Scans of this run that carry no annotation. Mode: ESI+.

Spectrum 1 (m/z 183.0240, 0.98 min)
72.9378  4, 90.9482  7, 108.9586  4, 113.9640  27, 123.9752  4, 124.9601  4, 131.9743  25, 141.9594  4, 141.9862  100, 159.9691  10, 165.9974  6, 183.0239  37

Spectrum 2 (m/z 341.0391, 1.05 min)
115.0368  100, 116.0402  3, 133.0342  4, 149.0207  9, 175.0452  5, 201.0601  4, 212.9826  5, 230.9935  22, 249.0044  22, 281.0172  7

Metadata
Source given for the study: environmental samples
This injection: method: laboratory 12; material: algae extract; extract: PPL solid-phase extraction
Project: DOM LC-MS/MS Interlab Comparison 2020 COMPILED Dataset
Accession: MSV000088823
